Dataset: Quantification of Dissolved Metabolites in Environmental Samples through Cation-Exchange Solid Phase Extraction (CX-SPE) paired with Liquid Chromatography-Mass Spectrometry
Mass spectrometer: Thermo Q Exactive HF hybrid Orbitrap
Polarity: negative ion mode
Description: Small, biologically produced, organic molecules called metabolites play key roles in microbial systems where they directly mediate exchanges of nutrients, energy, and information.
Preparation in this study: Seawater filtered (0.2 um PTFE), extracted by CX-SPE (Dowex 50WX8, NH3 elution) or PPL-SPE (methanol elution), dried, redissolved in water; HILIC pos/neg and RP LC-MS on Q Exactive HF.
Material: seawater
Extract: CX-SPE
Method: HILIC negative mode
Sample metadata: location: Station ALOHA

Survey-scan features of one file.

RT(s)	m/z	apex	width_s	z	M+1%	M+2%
92	303.161	2.3e5	19	-	-	-
92	277.108	2.3e5	18	-	-	-
92	283.098	1.9e5	18	-	-	-
92	331.156	1.8e5	20	-	-	-
92	317.049	1.7e5	8	-	-	-
92	261.150	1.5e5	13	-	-	-
92	193.069	1.5e5	5	-	-	-
92	225.016	1.4e5	8	-	-	-
92	323.130	1.1e5	15	-	-	-
92	357.135	1.1e5	16	-	-	-
92	291.088	1.1e5	10	-	-	-
92	265.124	1.1e5	14	-	-	-
92	263.108	9.7e4	7	-	-	-
92	229.018	9.4e4	5	-	-	-
92	251.129	9.4e4	7	-	-	-
92	238.036	8.7e4	9	-	-	-
92	125.035	8.2e4	6	-	-	-
93	207.066	3.6e5	11	-	-	-
93	99.019	3.2e5	13	-	-	-
93	190.025	3.0e5	8	-	-	-
93	93.008	2.9e5	17	-	-	-
93	233.046	2.3e5	12	-	-	-
93	215.053	1.3e5	7	-	-	-
93	170.027	1.2e5	5	-	-	-
94	347.056	3.7e5	8	-	-	-
94	245.082	3.6e5	18	-	-	-
94	173.118	3.4e5	10	-	-	-
94	208.061	3.2e5	8	-	-	-
94	329.050	3.0e5	11	-	-	-
94	225.092	3.0e5	9	-	-	-
94	297.114	2.9e5	17	-	-	-
94	266.104	2.6e5	10	-	-	-
94	289.145	2.3e5	19	-	-	-
94	319.156	2.1e5	10	-	-	-
94	329.086	2.1e5	12	-	-	-
94	275.166	1.8e5	15	-	-	-
94	337.055	1.6e5	9	-	-	-
94	61.003	1.3e5	15	-	-	-
94	152.035	1.2e5	9	-	-	-
94	239.108	1.2e5	9	-	-	-
